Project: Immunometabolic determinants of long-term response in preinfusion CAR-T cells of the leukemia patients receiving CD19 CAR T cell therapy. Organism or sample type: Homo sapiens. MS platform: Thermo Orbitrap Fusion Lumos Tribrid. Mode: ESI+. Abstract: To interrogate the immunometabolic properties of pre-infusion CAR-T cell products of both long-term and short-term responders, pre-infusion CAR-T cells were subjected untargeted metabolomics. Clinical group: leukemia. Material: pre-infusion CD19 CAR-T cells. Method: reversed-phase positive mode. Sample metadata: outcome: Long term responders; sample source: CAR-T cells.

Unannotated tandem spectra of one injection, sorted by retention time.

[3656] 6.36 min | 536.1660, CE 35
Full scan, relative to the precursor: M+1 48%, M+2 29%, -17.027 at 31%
(519.1393 12)
(503.1082 23)
(415.0372 16)
(344.9770 26)
(299.0622 100)
(283.0309 7)
(281.0515 39)
(167.0554 19)
(149.0450 25)
(73.0466 8)

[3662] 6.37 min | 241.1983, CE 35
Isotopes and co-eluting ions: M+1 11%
(241.1988 35)
(213.1672 8)
(135.0001 3)
(121.1013 3)
(116.0530 6)
(115.0573 9)
(97.0646 3)
(93.0366 100)
(81.0698 5)
(75.0260 73)

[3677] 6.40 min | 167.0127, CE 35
(143.9970 2)
(125.9862 4)
(121.0841 45)
(120.9808 3)
(107.0854 4)
(104.0576 10)
(102.9703 20)
(84.9596 100)
(79.0541 4)
(56.9647 11)

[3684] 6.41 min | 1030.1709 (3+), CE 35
(1148.5876 66)
(1147.5848 91)
(1123.5651 64)
(1025.1664 65)
(542.2296 67)
(475.2884 97)
(347.2294 68)
(344.1647 94)
(245.0959 66)
(159.0916 100)

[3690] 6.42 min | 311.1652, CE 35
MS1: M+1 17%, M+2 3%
(311.1653 100)
(293.1546 2)
(251.1249 1)
(137.0651 1)
(136.0621 1)
(123.0415 2)
(90.0689 1)
(87.9894 1)
(70.0358 1)

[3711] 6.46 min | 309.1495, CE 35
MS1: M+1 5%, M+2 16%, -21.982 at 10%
(309.1497 100)
(277.9072 3)
(248.3122 2)
(211.8346 2)
(81.9356 2)

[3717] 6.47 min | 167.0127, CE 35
(149.0962 2)
(125.9862 4)
(121.0841 47)
(120.9809 4)
(107.0855 3)
(104.0575 10)
(102.9702 17)
(84.9596 100)
(79.0541 3)
(56.9647 11)

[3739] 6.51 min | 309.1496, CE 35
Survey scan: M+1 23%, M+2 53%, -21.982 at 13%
(309.1496 100)
(283.7431 2)
(246.0181 2)
(199.1608 2)
(168.8571 2)
(167.1041 2)
(136.0618 2)
(133.0536 2)
(80.9477 2)
(70.9181 2)

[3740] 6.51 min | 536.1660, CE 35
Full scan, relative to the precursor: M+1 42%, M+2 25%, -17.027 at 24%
(519.1388 8)
(503.1081 26)
(415.0375 20)
(359.0288 11)
(344.9763 23)
(299.0621 100)
(281.0513 35)
(167.0551 17)
(149.0448 27)
(73.0466 8)

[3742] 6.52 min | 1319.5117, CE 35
(1319.5126 44)
(1238.4645 17)
(568.3101 29)
(497.2731 50)
(488.2362 25)
(470.2256 74)
(371.1570 44)
(353.1462 54)
(272.1609 100)
(226.1190 32)

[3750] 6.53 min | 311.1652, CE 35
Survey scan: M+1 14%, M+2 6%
(311.1653 100)
(293.1532 2)
(251.1262 1)
(250.7417 1)
(237.1093 1)
(153.8574 1)
(150.0840 1)
(137.0570 1)
(123.0414 2)

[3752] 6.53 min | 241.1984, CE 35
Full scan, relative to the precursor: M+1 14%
(241.1988 40)
(213.1670 6)
(116.0528 3)
(115.0573 12)
(95.0856 3)
(93.0700 4)
(93.0366 100)
(81.0697 5)
(75.0260 75)
(59.0311 3)

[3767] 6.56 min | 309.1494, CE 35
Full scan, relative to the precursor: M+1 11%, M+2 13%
(309.1498 100)
(267.0342 2)
(195.9330 2)
(186.7742 2)
(120.9615 2)
(116.9001 2)
(112.1392 2)
(80.9476 2)

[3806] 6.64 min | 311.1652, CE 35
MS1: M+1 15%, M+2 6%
(311.1654 100)
(304.2528 2)
(293.1553 3)
(263.9117 1)
(237.1105 2)
(231.1004 2)
(226.2277 1)
(123.0418 2)
(95.0855 2)
(68.0070 1)

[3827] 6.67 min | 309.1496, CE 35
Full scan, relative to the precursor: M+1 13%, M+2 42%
(309.1497 100)
(252.8894 2)
(119.0543 2)
(92.0551 2)

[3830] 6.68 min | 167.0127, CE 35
(125.9863 4)
(121.0842 42)
(120.9809 3)
(107.0856 2)
(104.0576 10)
(102.9703 14)
(93.0698 3)
(84.9597 100)
(79.0542 3)
(56.9647 13)

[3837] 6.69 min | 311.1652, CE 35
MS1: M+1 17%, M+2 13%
(311.1655 100)
(293.1556 2)
(258.7956 2)
(237.1098 4)
(158.0056 2)
(157.9299 2)
(136.0616 2)
(123.0415 7)
(76.9196 2)
(63.9317 2)

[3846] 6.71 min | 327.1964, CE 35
(327.1964 59)
(309.1492 3)
(303.9229 3)
(239.1080 4)
(181.0839 3)
(174.9920 16)
(167.0676 4)
(139.0363 4)
(125.0209 6)
(98.9839 100)

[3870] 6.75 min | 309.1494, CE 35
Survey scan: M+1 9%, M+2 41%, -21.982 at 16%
(309.1497 100)
(288.9512 2)
(260.1295 3)
(250.8953 3)
(122.9056 2)

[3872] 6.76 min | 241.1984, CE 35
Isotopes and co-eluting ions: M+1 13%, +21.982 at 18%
(241.1986 40)
(223.1160 3)
(213.1670 6)
(116.0526 5)
(115.0572 9)
(93.0365 100)
(81.0333 3)
(77.0417 3)
(75.0260 69)
(59.0311 3)

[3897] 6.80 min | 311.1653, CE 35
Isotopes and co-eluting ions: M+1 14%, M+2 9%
(311.1655 100)
(293.1556 7)
(251.1261 3)
(137.0574 3)
(136.0615 3)
(123.0416 4)
(114.9273 2)
(93.0366 4)
(75.0259 3)
(72.9434 3)

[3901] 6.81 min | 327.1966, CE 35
(327.1964 65)
(309.1503 3)
(184.1050 2)
(181.0836 6)
(174.9920 16)
(167.0681 2)
(153.0525 3)
(139.0365 3)
(125.0209 5)
(98.9840 100)

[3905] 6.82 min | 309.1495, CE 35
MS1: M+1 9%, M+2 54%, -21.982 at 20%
(309.1497 100)
(226.1959 3)
(113.8888 2)
(83.9403 2)
(80.9478 3)

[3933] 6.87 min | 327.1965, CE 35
(327.1966 57)
(309.1496 3)
(181.0836 6)
(174.9921 15)
(167.0676 3)
(153.0523 3)
(139.0365 3)
(137.0572 2)
(125.0208 5)
(98.9840 100)

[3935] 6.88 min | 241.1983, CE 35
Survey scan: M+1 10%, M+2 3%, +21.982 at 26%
(241.1987 43)
(213.1675 5)
(119.0524 4)
(116.0526 4)
(115.0573 9)
(95.0334 3)
(93.0365 100)
(77.0228 3)
(75.0260 84)
(67.0543 3)

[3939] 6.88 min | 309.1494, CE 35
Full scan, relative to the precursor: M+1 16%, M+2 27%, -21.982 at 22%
(309.1499 100)
(168.1739 3)
(107.9950 3)
(78.0129 4)
(70.0443 3)

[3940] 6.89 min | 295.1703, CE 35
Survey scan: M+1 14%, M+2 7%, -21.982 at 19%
(295.1704 100)
(288.3085 3)
(178.1213 3)
(163.0647 3)
(140.0066 3)
(93.0366 5)
(81.9307 3)
(75.0259 7)
(72.0308 3)
(71.0319 3)

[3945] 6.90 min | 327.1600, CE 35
(327.1599 20)
(221.1152 2)
(207.0995 5)
(181.0839 5)
(174.9919 18)
(167.0676 3)
(141.0339 4)
(139.0367 3)
(125.0208 8)
(98.9840 100)

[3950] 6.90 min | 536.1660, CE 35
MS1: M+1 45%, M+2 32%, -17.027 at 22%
(519.1399 10)
(503.1086 24)
(415.0371 18)
(344.9768 23)
(299.0621 100)
(281.0513 41)
(167.0552 20)
(149.0448 27)
(91.0571 10)
(73.0466 10)

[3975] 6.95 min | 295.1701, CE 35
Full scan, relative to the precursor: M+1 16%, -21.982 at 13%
(295.1705 100)
(111.9147 3)
(93.0365 4)
(83.0565 2)
(75.0261 3)

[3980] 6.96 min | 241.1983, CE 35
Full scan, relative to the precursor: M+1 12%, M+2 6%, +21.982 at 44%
(241.1988 40)
(213.1669 6)
(116.0527 4)
(115.0573 8)
(95.0853 4)
(95.0334 4)
(93.0366 100)
(81.0698 5)
(81.0333 4)
(75.0260 79)

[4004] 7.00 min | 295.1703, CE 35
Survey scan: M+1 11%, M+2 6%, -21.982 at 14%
(295.1704 100)
(266.2354 2)
(229.0224 2)
(133.8727 2)
(98.8938 2)
(90.9766 4)

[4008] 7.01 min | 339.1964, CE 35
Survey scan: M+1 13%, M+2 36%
(339.1965 100)
(309.1856 3)
(261.9322 3)
(234.1201 3)
(122.9324 3)
(106.0733 41)
(80.9477 3)
(67.0542 3)

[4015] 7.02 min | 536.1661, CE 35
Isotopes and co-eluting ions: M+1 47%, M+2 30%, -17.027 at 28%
(503.1081 25)
(415.0376 16)
(359.0287 10)
(344.9770 23)
(299.0622 100)
(281.0514 31)
(167.0552 16)
(149.0449 30)
(91.0571 9)
(73.0466 9)

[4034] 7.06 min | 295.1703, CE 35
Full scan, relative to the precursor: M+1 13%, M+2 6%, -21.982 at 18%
(295.1704 100)
(277.1622 2)
(254.8686 2)
(97.0650 2)
(93.0363 2)
(75.0260 2)

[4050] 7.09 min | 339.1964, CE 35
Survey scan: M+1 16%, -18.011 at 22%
(339.1966 100)
(293.1542 2)
(173.9756 2)
(95.0854 2)
(93.0366 3)
(80.9476 3)

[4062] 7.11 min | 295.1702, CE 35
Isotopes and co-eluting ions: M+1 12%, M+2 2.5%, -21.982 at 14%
(295.1704 100)
(213.9687 1)
(123.0805 1)
(93.0364 1)
(75.0261 3)

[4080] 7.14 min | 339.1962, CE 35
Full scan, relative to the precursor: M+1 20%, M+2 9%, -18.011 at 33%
(339.1965 100)
(309.1863 3)
(293.1546 5)
(195.8192 3)
(114.9835 2)
(109.0357 2)
(101.9569 3)
(70.9262 2)
(61.0098 2)

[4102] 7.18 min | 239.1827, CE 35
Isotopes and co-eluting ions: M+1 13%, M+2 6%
(239.1832 16)
(157.1046 4)
(133.0681 4)
(129.0730 6)
(123.0806 7)
(116.0527 13)
(115.0574 15)
(93.0366 100)
(75.0261 58)
(55.0542 5)

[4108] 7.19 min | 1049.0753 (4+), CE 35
(1316.7382 20)
(1316.2421 21)
(1212.0093 17)
(1131.6300 20)
(1131.2952 19)
(1107.9510 21)
(1070.2562 31)
(1049.0770 100)
(217.1369 19)
(178.2863 19)

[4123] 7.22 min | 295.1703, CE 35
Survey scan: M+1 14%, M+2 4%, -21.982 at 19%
(295.1704 100)
(214.1270 1)
(190.0449 1)
(174.8205 1)
(156.1131 1)
(126.8512 1)
(102.9957 1)
(93.0366 1)

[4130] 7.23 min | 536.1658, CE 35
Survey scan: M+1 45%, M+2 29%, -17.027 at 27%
(519.1404 10)
(503.1082 26)
(415.0375 17)
(359.0289 12)
(344.9769 25)
(299.0622 100)
(281.0514 32)
(167.0553 20)
(149.0449 28)
(73.0467 9)

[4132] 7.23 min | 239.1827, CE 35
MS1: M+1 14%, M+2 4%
(239.1832 19)
(133.0680 5)
(129.0732 5)
(116.0526 14)
(115.0574 13)
(95.0855 4)
(93.0366 100)
(81.0698 4)
(75.0260 56)
(55.0542 4)

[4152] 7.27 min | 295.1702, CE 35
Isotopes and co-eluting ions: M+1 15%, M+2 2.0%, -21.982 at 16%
(295.1703 100)
(277.1631 1)
(245.0123 1)
(237.2330 1)
(224.0476 1)
(221.0596 1)
(93.0363 1)
(82.1057 1)

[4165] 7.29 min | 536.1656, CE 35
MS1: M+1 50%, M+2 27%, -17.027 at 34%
(503.1090 26)
(415.0374 18)
(359.0286 9)
(344.9769 17)
(299.0622 100)
(283.0306 9)
(281.0514 34)
(167.0552 18)
(149.0448 29)
(73.0466 8)

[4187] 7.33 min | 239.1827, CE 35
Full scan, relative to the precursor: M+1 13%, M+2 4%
(239.1827 19)
(133.0678 6)
(129.0729 6)
(116.0524 16)
(115.0572 17)
(95.0854 4)
(93.0365 100)
(81.0697 5)
(75.0259 61)
(55.0541 4)

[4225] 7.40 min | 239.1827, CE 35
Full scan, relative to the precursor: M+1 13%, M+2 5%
(213.1670 4)
(116.0525 5)
(115.0572 10)
(95.0857 2)
(95.0333 7)
(93.0365 100)
(81.0698 2)
(77.0228 5)
(75.0260 84)
(67.0541 3)

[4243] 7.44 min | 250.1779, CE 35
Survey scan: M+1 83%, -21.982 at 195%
(250.1780 100)
(229.8618 3)
(229.0013 4)
(148.1250 3)
(131.9171 3)
(98.9839 5)

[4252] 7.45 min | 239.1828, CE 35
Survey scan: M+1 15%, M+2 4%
(239.1830 20)
(169.1044 3)
(133.0679 6)
(129.0729 5)
(116.0525 16)
(115.0572 14)
(93.0365 100)
(81.0696 3)
(75.0259 57)
(55.0541 5)

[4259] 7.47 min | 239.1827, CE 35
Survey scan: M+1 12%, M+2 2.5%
(213.1671 4)
(213.1133 3)
(116.0524 7)
(115.0573 9)
(95.0490 5)
(95.0333 6)
(93.0365 100)
(77.0228 4)
(75.0260 74)
(69.0697 3)

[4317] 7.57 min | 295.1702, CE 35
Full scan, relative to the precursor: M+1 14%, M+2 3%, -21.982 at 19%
(295.1704 100)
(93.0367 1)

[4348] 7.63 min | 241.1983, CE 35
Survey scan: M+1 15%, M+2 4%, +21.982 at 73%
(241.1987 44)
(213.1671 6)
(119.0525 3)
(116.0525 6)
(115.0573 9)
(93.0365 100)
(81.0698 2)
(77.0416 3)
(75.0260 82)
(59.0311 3)

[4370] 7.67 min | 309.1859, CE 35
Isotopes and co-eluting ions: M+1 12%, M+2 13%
(309.1862 100)
(282.9348 3)
(227.9467 3)
(225.7902 3)
(206.9192 3)
(151.1121 4)
(136.0620 4)
(131.8764 3)
(123.0803 3)
(79.0396 3)

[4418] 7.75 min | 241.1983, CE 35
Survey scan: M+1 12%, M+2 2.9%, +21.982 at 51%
(241.1985 41)
(213.1670 6)
(129.0731 2)
(119.0522 3)
(116.0524 7)
(115.0572 8)
(93.0364 100)
(81.0698 2)
(75.0259 75)
(59.0310 4)

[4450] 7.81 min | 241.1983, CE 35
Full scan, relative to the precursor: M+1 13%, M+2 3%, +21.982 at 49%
(241.1986 41)
(213.1672 7)
(119.0521 3)
(116.0525 7)
(115.0572 8)
(93.0365 100)
(81.0699 2)
(77.0416 2)
(75.0260 77)
(59.0311 4)

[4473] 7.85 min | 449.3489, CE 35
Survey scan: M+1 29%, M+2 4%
(449.3491 14)
(376.2598 6)
(178.2832 1)
(74.0965 100)

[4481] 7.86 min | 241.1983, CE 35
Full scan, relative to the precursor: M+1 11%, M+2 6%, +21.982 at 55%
(241.1985 43)
(223.1879 2)
(213.1669 8)
(119.0521 2)
(116.0525 7)
(115.0572 8)
(93.0365 100)
(77.0416 2)
(75.0259 80)
(59.0311 2)

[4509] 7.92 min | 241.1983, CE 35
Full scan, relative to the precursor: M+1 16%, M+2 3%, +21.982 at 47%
(241.1985 41)
(213.1669 7)
(129.0730 2)
(119.0522 2)
(116.0525 7)
(115.0572 7)
(93.0365 100)
(75.0259 75)
(62.9896 2)
(59.0310 3)

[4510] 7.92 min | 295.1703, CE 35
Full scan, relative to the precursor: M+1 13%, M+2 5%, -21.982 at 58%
(295.1703 100)
(277.2164 3)
(123.0803 2)
(121.1008 3)
(119.0852 2)
(109.1011 5)
(99.0441 3)
(93.0364 3)
(90.9764 4)
(75.0259 3)

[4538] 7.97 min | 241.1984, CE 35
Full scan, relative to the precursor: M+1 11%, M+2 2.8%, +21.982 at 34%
(241.1986 41)
(213.1671 6)
(129.0729 2)
(119.0522 3)
(116.0525 7)
(115.0572 7)
(93.0365 100)
(77.0416 2)
(75.0259 83)
(59.0310 3)

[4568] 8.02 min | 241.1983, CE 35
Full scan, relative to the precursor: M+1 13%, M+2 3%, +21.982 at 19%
(241.1986 44)
(223.1879 2)
(213.1670 6)
(129.0731 2)
(116.0526 8)
(115.0574 7)
(93.0366 100)
(77.0416 2)
(75.0260 85)
(59.0312 2)

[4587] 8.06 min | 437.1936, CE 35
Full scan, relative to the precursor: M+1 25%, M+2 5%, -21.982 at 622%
(437.1939 100)
(303.1208 3)

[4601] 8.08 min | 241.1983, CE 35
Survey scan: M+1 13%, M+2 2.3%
(241.1987 35)
(223.1880 2)
(213.1672 5)
(119.0523 2)
(116.0525 7)
(115.0573 5)
(93.0366 100)
(77.0416 3)
(75.0260 77)
(59.0311 3)

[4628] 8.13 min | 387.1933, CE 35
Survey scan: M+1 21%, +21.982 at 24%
(387.1934 30)
(331.1308 100)
(275.0681 12)
(231.0784 8)
(227.0469 5)
(175.0156 73)
(147.1169 2)
(101.0598 4)
(83.0491 11)
(71.0491 5)

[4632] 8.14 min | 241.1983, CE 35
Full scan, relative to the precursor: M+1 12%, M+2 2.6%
(241.1986 34)
(223.1882 2)
(213.1669 4)
(116.0525 7)
(115.0572 5)
(93.0365 100)
(77.0415 2)
(75.0259 81)
(62.9895 2)
(59.0310 2)

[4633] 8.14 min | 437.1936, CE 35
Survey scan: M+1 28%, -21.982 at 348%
(437.1938 100)
(303.1205 3)

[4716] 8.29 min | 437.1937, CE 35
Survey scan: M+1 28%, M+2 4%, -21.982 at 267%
(437.1936 100)
(303.1205 5)

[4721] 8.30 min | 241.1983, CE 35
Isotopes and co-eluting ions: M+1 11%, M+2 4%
(241.1986 28)
(223.1880 2)
(213.1670 3)
(116.0525 19)
(115.0573 4)
(93.0365 100)
(77.0416 2)
(75.0260 63)
(62.9896 2)
(59.0310 1)

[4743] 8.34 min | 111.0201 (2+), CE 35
(133.9747 19)
(116.9619 17)
(115.9640 57)
(113.9636 47)
(99.5122 17)
(97.0094 28)
(88.5031 25)
(88.0042 100)
(87.0040 20)
(83.0603 24)

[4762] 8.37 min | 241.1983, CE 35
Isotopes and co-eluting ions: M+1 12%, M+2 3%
(241.1986 33)
(223.1880 2)
(213.1670 4)
(116.0525 23)
(115.0572 4)
(111.0471 2)
(93.0365 100)
(75.0259 73)
(62.9895 2)
(59.0310 2)

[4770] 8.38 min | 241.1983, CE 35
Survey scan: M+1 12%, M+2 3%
(214.1703 4)
(117.0521 3)
(116.0526 7)
(115.0573 3)
(94.0399 17)
(94.0361 35)
(93.0366 100)
(76.0293 12)
(76.0255 28)
(75.0260 77)

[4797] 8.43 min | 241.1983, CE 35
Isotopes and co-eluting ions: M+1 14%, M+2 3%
(241.1986 35)
(213.1671 4)
(119.0523 1)
(116.0525 21)
(115.0573 5)
(111.0471 1)
(93.0365 100)
(77.0416 2)
(75.0260 65)
(62.9896 2)

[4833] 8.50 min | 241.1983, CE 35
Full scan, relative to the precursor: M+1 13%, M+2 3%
(241.1986 36)
(213.1670 5)
(119.0522 2)
(116.0525 24)
(115.0572 5)
(93.0365 100)
(77.0416 2)
(75.0260 78)
(62.9895 2)
(59.0311 2)

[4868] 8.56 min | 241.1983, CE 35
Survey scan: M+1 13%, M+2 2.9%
(241.1986 49)
(223.1879 2)
(213.1671 7)
(119.0523 2)
(116.0525 28)
(115.0573 7)
(93.0365 100)
(75.0260 88)
(62.9896 2)
(59.0311 2)

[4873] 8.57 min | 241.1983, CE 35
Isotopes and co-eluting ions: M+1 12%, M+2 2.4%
(214.1698 5)
(117.0521 6)
(116.0525 22)
(115.0573 4)
(94.0398 17)
(94.0361 41)
(93.0365 100)
(76.0293 9)
(76.0255 21)
(75.0260 61)

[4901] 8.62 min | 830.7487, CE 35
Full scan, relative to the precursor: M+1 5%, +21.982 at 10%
(830.7490 26)
(771.4933 2)
(647.5004 1)
(642.6661 13)
(189.0903 100)
(184.0735 18)
(146.9821 2)
(127.0065 7)
(125.0000 2)
(91.1131 5)

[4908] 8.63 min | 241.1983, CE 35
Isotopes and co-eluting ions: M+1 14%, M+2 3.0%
(214.1702 7)
(117.0521 8)
(116.0526 22)
(115.0573 5)
(94.0399 16)
(94.0361 39)
(93.0366 100)
(76.0293 12)
(76.0256 25)
(75.0260 65)

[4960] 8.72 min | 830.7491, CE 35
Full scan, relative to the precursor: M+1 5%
(830.7498 30)
(771.4943 2)
(647.5002 2)
(642.6672 11)
(189.0904 100)
(184.0737 20)
(146.9821 2)
(127.0065 8)
(125.0000 2)
(91.1132 7)

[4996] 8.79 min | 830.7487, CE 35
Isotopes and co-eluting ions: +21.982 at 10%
(830.7491 24)
(771.4924 2)
(647.5012 2)
(642.6661 8)
(189.0903 100)
(184.0736 21)
(146.9819 2)
(127.0065 7)
(98.9842 1)
(91.1131 6)

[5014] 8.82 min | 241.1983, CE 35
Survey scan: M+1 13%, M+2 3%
(214.1699 9)
(117.0520 11)
(116.0525 26)
(115.0573 8)
(94.0398 16)
(94.0361 35)
(93.0365 100)
(76.0293 14)
(76.0255 35)
(75.0260 85)

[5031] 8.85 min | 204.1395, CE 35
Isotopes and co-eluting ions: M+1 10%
(204.1383 100)
(189.1148 22)
(188.1071 23)
(174.0912 5)
(147.0680 1)
(125.9220 1)
(120.0811 1)
(102.8480 1)

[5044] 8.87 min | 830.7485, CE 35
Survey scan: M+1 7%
(830.7489 28)
(771.4937 3)
(647.4992 2)
(642.6664 7)
(189.0903 100)
(184.0736 21)
(146.9820 2)
(127.0066 7)
(124.9998 2)
(91.1131 6)

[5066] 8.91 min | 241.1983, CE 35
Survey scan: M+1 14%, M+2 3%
(214.1700 12)
(117.0521 9)
(116.0526 26)
(115.0573 11)
(94.0399 17)
(94.0361 38)
(93.0366 100)
(76.0293 12)
(76.0255 29)
(75.0260 74)

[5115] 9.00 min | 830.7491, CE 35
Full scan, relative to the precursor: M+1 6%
(830.7491 26)
(771.4915 3)
(647.5016 2)
(642.6669 5)
(189.0903 100)
(184.0737 19)
(146.9820 1)
(127.0065 8)
(124.9997 2)
(91.1131 7)

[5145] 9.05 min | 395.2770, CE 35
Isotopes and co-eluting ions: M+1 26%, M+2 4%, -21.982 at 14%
(395.2769 100)
(107.0857 1)
(95.0854 1)

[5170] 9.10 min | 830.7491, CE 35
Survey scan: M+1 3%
(830.7499 28)
(771.4933 2)
(647.4999 2)
(642.6672 3)
(189.0904 100)
(184.0737 18)
(146.9818 1)
(127.0066 7)
(98.9842 1)
(91.1132 6)

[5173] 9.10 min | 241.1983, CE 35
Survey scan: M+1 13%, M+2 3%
(241.1987 100)
(213.1672 20)
(133.0679 3)
(129.0731 4)
(119.0523 5)
(116.0526 19)
(115.0573 24)
(93.0366 57)
(75.0260 56)
(55.0542 3)

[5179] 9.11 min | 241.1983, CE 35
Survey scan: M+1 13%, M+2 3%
(214.1698 39)
(116.0608 14)
(116.0569 13)
(115.0573 29)
(94.0399 16)
(94.0362 42)
(93.0366 100)
(76.0294 15)
(76.0256 36)
(75.0260 94)

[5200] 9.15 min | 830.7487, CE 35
(830.7505 26)
(771.4947 3)
(647.5026 3)
(642.6654 3)
(189.0904 100)
(184.0738 17)
(146.9820 1)
(127.0066 7)
(125.0000 1)
(91.1132 6)

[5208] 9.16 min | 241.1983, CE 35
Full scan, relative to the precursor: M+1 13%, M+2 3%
(241.1987 100)
(213.1673 22)
(133.0681 3)
(129.0732 4)
(119.0525 5)
(116.0527 15)
(115.0575 27)
(93.0368 47)
(75.0262 44)
(55.0543 2)

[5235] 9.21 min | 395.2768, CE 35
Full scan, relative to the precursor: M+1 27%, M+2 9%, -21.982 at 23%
(395.2771 100)
(355.0692 1)
(285.0096 1)
(203.7833 1)
(148.8769 1)
(109.1010 1)
(93.0695 1)
(93.0364 1)
(82.9159 1)
(81.0694 1)

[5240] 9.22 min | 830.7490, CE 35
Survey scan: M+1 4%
(830.7491 26)
(771.4932 2)
(647.5032 2)
(642.6661 2)
(189.0903 100)
(184.0737 18)
(146.9819 1)
(127.0066 6)
(109.1236 1)
(91.1132 6)

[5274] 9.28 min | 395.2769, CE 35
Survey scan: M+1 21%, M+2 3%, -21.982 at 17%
(395.2771 100)
(178.2869 2)
(109.1009 1)

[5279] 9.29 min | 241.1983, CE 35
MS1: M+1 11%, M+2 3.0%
(241.1985 100)
(213.1670 11)
(133.0678 4)
(129.0730 2)
(119.0522 4)
(116.0525 16)
(115.0572 38)
(93.0365 56)
(75.0260 43)
(55.0541 3)

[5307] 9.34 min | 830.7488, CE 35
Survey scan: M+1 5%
(830.7491 24)
(771.4932 3)
(647.5014 2)
(642.6665 1)
(189.0903 100)
(184.0736 18)
(146.9818 1)
(127.0066 7)
(124.9998 1)
(91.1131 6)

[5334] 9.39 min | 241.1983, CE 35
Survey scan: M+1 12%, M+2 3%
(241.1986 100)
(213.1670 9)
(133.0679 4)
(119.0521 3)
(116.0525 7)
(115.0572 36)
(93.0365 78)
(75.0260 69)
(59.0311 4)
(55.0541 3)

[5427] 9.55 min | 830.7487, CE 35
(830.7507 22)
(771.4944 3)
(647.5027 2)
(642.6669 3)
(189.0904 100)
(184.0736 16)
(146.9821 2)
(127.0065 8)
(124.9997 2)
(91.1132 6)

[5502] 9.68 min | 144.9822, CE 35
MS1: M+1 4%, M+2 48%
(144.9824 11)
(131.9618 3)
(121.9663 100)
(103.9557 32)
(99.0917 3)
(93.0366 6)
(88.0756 3)
(86.0601 4)
(75.0260 5)
(62.9290 81)

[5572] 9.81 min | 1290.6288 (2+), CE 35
(1273.6053 4)
(654.3326 3)
(638.3097 5)
(637.3065 100)
(582.2472 2)
(581.2438 56)
(525.1812 21)
(469.1186 5)
(393.0871 9)
(337.0242 10)

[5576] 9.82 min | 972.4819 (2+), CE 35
(639.3124 5)
(638.3093 35)
(637.3060 100)
(582.2469 17)
(581.2435 58)
(526.1844 5)
(525.1810 22)
(469.1183 5)
(393.0870 10)
(337.0242 10)

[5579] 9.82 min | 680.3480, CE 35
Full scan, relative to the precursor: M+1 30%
(639.3122 53)
(637.3058 100)
(583.2495 31)
(582.2463 12)
(581.2435 53)
(527.1876 12)
(525.1804 16)
(393.0858 11)
(337.0235 25)
(147.1168 7)

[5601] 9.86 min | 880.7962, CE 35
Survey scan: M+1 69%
(547.5097 6)
(529.4984 11)
(299.2585 100)
(283.2636 25)
(265.2530 24)
(263.2373 5)
(247.2424 5)
(245.2271 6)
(184.0735 6)
(95.0853 6)

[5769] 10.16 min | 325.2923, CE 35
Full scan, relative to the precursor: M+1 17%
(325.2927 85)
(200.0130 4)
(158.8639 3)
(123.0807 4)
(121.1012 4)
(116.0524 11)
(93.0365 100)
(75.0259 74)

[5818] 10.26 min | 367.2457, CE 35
(367.2456 100)
(121.9326 3)
(79.1042 3)

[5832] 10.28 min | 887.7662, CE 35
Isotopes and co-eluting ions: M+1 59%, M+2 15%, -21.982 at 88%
(887.7679 100)
(605.5131 10)
(587.5026 9)
(323.2563 5)
(322.2437 1)
(305.2461 1)

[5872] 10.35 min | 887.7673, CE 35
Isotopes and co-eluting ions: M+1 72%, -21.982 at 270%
(887.7682 100)
(857.1317 1)
(620.1682 1)
(605.5137 6)
(587.5024 7)
(453.8176 1)
(372.9057 1)
(323.2559 5)
(298.0299 1)
(259.1149 1)

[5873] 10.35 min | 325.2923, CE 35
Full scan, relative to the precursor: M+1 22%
(325.2923 100)
(308.3447 3)
(297.2593 3)
(204.0036 3)
(116.0524 12)
(115.0571 4)
(109.1011 4)
(93.0364 97)
(75.0259 85)
(59.0310 4)

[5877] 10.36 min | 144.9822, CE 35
(144.9822 10)
(131.9617 3)
(121.9661 100)
(117.1020 3)
(103.9555 30)
(99.0915 3)
(93.0365 4)
(86.0600 4)
(75.0259 4)
(62.9289 70)

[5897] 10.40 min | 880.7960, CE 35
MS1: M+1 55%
(547.5101 6)
(529.4993 10)
(299.2585 100)
(283.2635 29)
(265.2528 20)
(263.2378 3)
(247.2420 5)
(245.2265 3)
(135.1169 3)
(95.0854 4)

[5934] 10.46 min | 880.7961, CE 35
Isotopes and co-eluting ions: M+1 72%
(547.5075 5)
(529.4995 11)
(299.2585 100)
(283.2635 29)
(281.2480 8)
(265.2527 22)
(263.2371 4)
(247.2423 7)
(97.1011 4)
(95.0854 4)

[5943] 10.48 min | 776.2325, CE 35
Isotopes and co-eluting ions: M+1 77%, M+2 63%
(429.0900 38)
(371.1022 81)
(359.0297 56)
(355.0710 100)
(299.0627 83)
(285.0105 79)
(281.0520 33)
(225.0435 40)
(223.0642 37)
(184.0738 60)

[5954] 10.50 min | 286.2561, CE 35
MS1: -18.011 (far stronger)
(286.2566 100)
(245.2300 4)
(105.0731 5)
(93.0366 25)
(91.0572 13)
(77.0417 19)
(75.0260 27)
(73.0468 8)
(61.0105 7)
(59.0311 14)

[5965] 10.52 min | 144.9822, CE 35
(144.9823 9)
(121.9662 100)
(117.1022 3)
(103.9556 28)
(100.0757 3)
(99.0917 4)
(93.0366 4)
(86.0600 3)
(75.0260 4)
(62.9290 70)

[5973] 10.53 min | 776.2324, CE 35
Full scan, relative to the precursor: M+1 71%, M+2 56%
(445.1208 29)
(429.0892 39)
(371.1018 82)
(359.0290 46)
(355.0705 100)
(299.0623 79)
(285.0100 59)
(225.0433 30)
(223.0641 30)
(184.0737 40)

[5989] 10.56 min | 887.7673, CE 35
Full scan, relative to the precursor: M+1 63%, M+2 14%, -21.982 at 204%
(887.7685 100)
(631.4927 1)
(605.5131 11)
(587.5026 9)
(323.2561 6)
(305.2466 1)
(248.0782 1)
(185.1203 1)
(136.8605 1)
(114.0731 1)

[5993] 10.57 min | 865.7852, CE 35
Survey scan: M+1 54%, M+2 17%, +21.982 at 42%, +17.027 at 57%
(547.5095 17)
(529.4991 26)
(283.2635 100)
(265.2530 56)
(247.2423 16)
(199.1695 4)
(135.1168 7)
(121.1011 4)
(109.1011 4)
(95.0854 4)

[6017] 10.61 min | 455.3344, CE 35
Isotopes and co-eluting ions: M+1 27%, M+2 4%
(455.3346 100)
(178.2879 4)
(178.2780 1)

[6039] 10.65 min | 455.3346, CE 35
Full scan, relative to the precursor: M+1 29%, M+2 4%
(438.4031 100)
(257.8658 87)
(90.8832 79)
(73.9485 79)
